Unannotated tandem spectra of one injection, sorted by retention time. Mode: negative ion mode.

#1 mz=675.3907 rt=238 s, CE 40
[621.6187, 45] [254.9666, 39] [235.0371, 39] [61.9871, 1000]
[55.9579, 40]

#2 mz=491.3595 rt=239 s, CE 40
[301.7963, 1000] [263.1341, 197] [121.3038, 164] [118.0715, 151]
[100.2399, 177] [65.4378, 162] [55.1650, 204]

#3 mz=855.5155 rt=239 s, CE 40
[855.5091, 566] [360.6715, 104] [327.2326, 617] [317.2478, 1000]
[301.8004, 160] [277.2187, 122] [274.8708, 107] [253.2170, 163]
[241.0110, 217] [152.9948, 213] [78.9579, 476]

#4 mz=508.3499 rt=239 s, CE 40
[312.0030, 137] [301.7776, 285] [265.7703, 141] [61.9871, 1000]
[59.0127, 178]

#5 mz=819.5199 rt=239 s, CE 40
[819.5228, 1000] [657.9688, 438] [513.8687, 455] [329.2504, 710]
[305.2468, 841] [303.2348, 435] [301.7989, 517] [279.2340, 742]
[216.0809, 412]

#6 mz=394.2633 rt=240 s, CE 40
[391.8630, 117] [313.9102, 115] [301.8124, 323] [301.7725, 277]
[216.2144, 138] [126.8987, 165] [79.9845, 138] [61.9873, 1000]

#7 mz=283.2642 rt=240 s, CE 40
[283.2642, 1000] [163.8871, 6]

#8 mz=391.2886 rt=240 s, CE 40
[331.2690, 35] [301.8107, 46] [301.7694, 28] [59.0125, 1000]

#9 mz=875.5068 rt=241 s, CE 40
[793.5013, 686] [642.0375, 139] [565.0751, 158] [398.6948, 144]
[327.2334, 421] [301.8097, 245] [301.7721, 212] [258.7141, 147]
[255.2327, 1000]

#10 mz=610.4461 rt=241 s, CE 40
[550.4226, 1000] [301.7856, 229] [112.1330, 127] [78.9577, 853]

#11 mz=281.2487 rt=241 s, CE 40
[281.2485, 1000] [70.1028, 7]

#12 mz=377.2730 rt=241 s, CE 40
[301.7837, 1000] [260.4290, 587] [129.2670, 479] [126.4783, 484]
[77.4912, 447] [74.3612, 549] [64.5381, 496] [57.3045, 447]

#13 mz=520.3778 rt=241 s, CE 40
[520.3773, 1000] [323.3321, 206] [301.7852, 176] [258.9786, 91]
[200.1100, 83] [196.0377, 229] [140.0110, 217] [78.9579, 847]
[70.9426, 66] [61.0875, 82]

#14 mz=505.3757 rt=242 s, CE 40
[445.3545, 87] [331.2655, 26] [301.8009, 45] [221.8779, 24]
[94.9682, 21] [59.0125, 1000]

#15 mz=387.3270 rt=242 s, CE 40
[387.3269, 1000] [301.8119, 91] [301.7729, 93] [300.0441, 49]
[59.0127, 93]

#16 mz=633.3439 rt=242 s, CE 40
[401.9701, 57] [313.3041, 60] [301.7755, 65] [167.8313, 56]
[61.9871, 1000]

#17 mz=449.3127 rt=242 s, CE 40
[301.8131, 981] [301.7690, 1000] [227.8283, 276] [110.1474, 214]
[62.0019, 212] [61.9088, 214]

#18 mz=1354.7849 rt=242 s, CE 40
[1354.7839, 1000] [1063.6902, 85] [338.6854, 13] [301.7896, 32]
[290.0882, 147] [280.2635, 18] [142.0500, 17] [126.0551, 33]
[113.0233, 30] [112.0395, 27] [101.0234, 34] [100.0393, 42]
[98.0600, 24] [97.0280, 14]

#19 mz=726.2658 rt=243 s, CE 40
[323.8301, 151] [301.7788, 165] [284.2590, 1000] [218.9851, 174]
[112.9846, 141] [104.0853, 120] [68.9947, 184]

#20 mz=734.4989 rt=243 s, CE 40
[660.4670, 737] [640.8848, 134] [301.8185, 288] [301.7770, 505]
[285.2412, 145] [253.2182, 382] [227.2012, 644] [225.1845, 1000]
[199.1703, 480] [143.9094, 115] [78.9579, 160] [59.0127, 375]

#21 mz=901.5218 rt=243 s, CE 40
[819.5188, 818] [597.6991, 136] [439.9819, 128] [347.7921, 119]
[327.2332, 382] [301.7939, 177] [281.2474, 1000] [152.9945, 119]
[85.8674, 120] [84.0438, 111] [78.9581, 186]

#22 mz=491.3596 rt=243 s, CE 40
[395.0617, 473] [311.2780, 558] [301.7845, 1000] [169.8191, 500]
[123.8586, 422]

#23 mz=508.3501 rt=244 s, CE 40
[504.8565, 203] [309.7615, 216] [301.7809, 251] [61.9870, 1000]

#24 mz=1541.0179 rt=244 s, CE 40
[1068.8015, 111] [820.5272, 804] [819.5180, 638] [720.4905, 375]
[719.4859, 402] [356.0715, 97] [328.2368, 128] [327.2353, 188]
[282.2514, 275] [281.2488, 1000] [255.2327, 278] [253.2181, 338]
[239.4336, 89] [227.2021, 215]

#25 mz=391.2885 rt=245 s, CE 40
[331.2648, 21] [301.8123, 38] [301.7713, 27] [59.0125, 1000]

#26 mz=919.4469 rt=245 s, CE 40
[919.4445, 587] [459.8795, 278] [301.7843, 484] [281.2506, 312]
[273.8503, 278] [196.8948, 632] [179.8916, 396] [96.9589, 334]
[86.0259, 272] [78.9580, 1000] [75.0075, 240]

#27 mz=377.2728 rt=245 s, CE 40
[301.7820, 1000] [230.8199, 425] [92.9829, 442] [71.0169, 425]

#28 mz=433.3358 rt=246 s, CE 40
[407.5510, 146] [309.3918, 139] [301.7875, 341] [95.8475, 128]
[85.5310, 113] [66.4469, 130] [66.3508, 159] [59.0125, 1000]

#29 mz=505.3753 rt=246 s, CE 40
[445.3557, 72] [301.7935, 71] [59.0126, 1000]

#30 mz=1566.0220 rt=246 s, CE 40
[1520.1777, 40] [967.7379, 42] [835.9849, 37] [819.6889, 63]
[819.5198, 939] [805.4438, 40] [745.5031, 553] [621.8155, 39]
[528.1491, 38] [327.2321, 218] [301.7935, 64] [283.2446, 41]
[281.2485, 1000] [253.2171, 402]

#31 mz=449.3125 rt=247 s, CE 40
[317.2389, 349] [301.7874, 1000] [206.3923, 309] [150.4388, 323]
[142.4969, 358] [80.8895, 357] [63.8263, 343]

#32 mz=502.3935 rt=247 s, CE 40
[502.3945, 1000] [301.7901, 184] [126.8437, 38] [106.9798, 53]
[100.9504, 39] [80.9640, 58] [79.9565, 214]

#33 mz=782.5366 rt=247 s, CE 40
[782.5273, 472] [340.7783, 157] [303.2328, 1000] [301.7833, 218]
[299.2594, 709] [78.9578, 220] [73.0958, 146]

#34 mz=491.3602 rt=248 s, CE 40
[389.1871, 648] [301.8062, 897] [301.7722, 1000] [175.5445, 669]
[124.5392, 616] [79.2774, 776]

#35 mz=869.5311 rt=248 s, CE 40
[869.5197, 386] [329.2482, 1000] [301.7974, 160] [285.2597, 163]
[241.0123, 99] [152.9942, 152] [151.0295, 100] [111.9422, 80]
[78.9581, 315] [61.9872, 125]

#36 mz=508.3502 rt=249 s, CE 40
[488.2336, 233] [301.7986, 327] [248.2977, 202] [166.1798, 196]
[93.9415, 163] [61.9870, 1000] [59.0127, 297]

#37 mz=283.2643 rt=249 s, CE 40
[283.2641, 1000] [116.1563, 5]

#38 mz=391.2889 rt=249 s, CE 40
[301.7841, 23] [59.0126, 1000]

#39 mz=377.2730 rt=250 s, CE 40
[301.7782, 1000] [268.8796, 228] [243.3380, 267] [107.4564, 393]
[88.2341, 262] [59.0236, 245]

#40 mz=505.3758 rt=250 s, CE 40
[445.3544, 76] [301.8159, 23] [301.7733, 56] [59.0126, 1000]

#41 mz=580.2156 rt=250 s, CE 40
[580.2164, 287] [475.5553, 48] [426.1420, 52] [301.7882, 69]
[255.2329, 1000] [86.0223, 42]

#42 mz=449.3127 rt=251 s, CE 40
[309.8904, 948] [275.8683, 919] [123.8790, 921] [117.8731, 1000]

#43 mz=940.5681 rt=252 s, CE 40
[940.5724, 1000] [301.7954, 270] [96.9590, 813] [94.0503, 69]
[80.9638, 58]

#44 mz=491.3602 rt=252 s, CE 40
[301.8033, 1000] [188.4482, 294] [138.7524, 241] [109.3796, 255]
[90.7064, 285] [77.6328, 254]

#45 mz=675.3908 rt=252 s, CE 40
[620.4556, 61] [301.7769, 229] [68.0323, 57] [61.9871, 1000]

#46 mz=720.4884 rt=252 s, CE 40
[660.4587, 516] [522.7426, 265] [407.7958, 271] [301.7814, 336]
[241.8935, 235] [227.2021, 929] [225.1852, 1000] [203.2590, 257]
[201.9918, 267] [197.2222, 288]

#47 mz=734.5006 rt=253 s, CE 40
[660.4651, 795] [629.2595, 150] [420.1501, 175] [409.2413, 156]
[312.0753, 165] [301.8080, 370] [266.8801, 155] [227.2021, 811]
[225.1865, 1000] [133.1784, 163] [78.9583, 193] [59.0129, 545]

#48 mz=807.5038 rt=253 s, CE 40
[807.5126, 752] [392.2309, 184] [391.2245, 146] [301.8032, 216]
[281.2497, 351] [279.2321, 141] [269.2498, 262] [256.2378, 218]
[255.2341, 463] [253.2172, 210] [241.0132, 148] [227.2023, 301]
[152.9948, 418] [78.9579, 1000]

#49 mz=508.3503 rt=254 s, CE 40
[314.3492, 154] [301.8015, 228] [301.7682, 155] [61.9870, 1000]
[59.0126, 296]

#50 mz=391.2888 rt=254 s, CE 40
[331.2683, 29] [301.8044, 57] [59.0126, 1000]

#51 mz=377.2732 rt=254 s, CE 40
[301.8159, 385] [301.7732, 1000] [132.1021, 321] [77.9775, 252]

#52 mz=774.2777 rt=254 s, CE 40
[664.3090, 848] [571.4875, 61] [339.3272, 1000] [301.8074, 184]
[283.2555, 85] [282.2507, 158] [281.2449, 109] [280.2364, 127]
[279.2329, 92] [195.1479, 61] [61.9872, 104]

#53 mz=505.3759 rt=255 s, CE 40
[445.3531, 76] [331.2656, 26] [301.8125, 36] [301.7699, 46]
[59.0126, 1000]

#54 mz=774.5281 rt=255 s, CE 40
[774.5328, 118] [664.3087, 895] [586.2098, 40] [339.3271, 1000]
[311.9721, 59] [301.7949, 75] [283.2554, 47] [282.2514, 167]
[281.2447, 127] [280.2359, 140] [279.2340, 116] [61.9871, 85]

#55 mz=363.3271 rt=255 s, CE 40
[363.3271, 1000] [301.7946, 94] [107.8828, 19] [103.7599, 18]
[92.1468, 19] [53.7672, 16]

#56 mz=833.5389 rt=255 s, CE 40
[714.7482, 242] [327.2343, 634] [295.2641, 1000] [281.2507, 410]
[225.1205, 226] [171.0818, 210] [152.9962, 258] [150.9962, 208]
[98.0312, 200] [96.9682, 207] [78.9580, 778]

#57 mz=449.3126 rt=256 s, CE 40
[412.7868, 249] [412.2856, 233] [301.7829, 1000] [117.9930, 181]
[93.9434, 176]

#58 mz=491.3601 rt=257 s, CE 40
[407.1068, 240] [401.4803, 240] [400.8640, 264] [301.7953, 1000]
[274.8185, 300]

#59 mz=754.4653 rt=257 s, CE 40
[754.4680, 584] [301.7922, 153] [255.2330, 486] [253.2186, 232]
[225.8171, 132] [152.9951, 671] [118.9912, 225] [78.9577, 1000]
[68.9947, 304] [59.0127, 156]

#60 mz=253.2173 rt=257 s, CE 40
[253.2172, 1000] [110.0546, 14]

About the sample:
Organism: Homo sapiens
Instrument: Thermo Q Exactive HF hybrid Orbitrap
Treatment: mock infection (DMEM only)
Time: 4 days
Material: A549 cells
Strain: A549
Data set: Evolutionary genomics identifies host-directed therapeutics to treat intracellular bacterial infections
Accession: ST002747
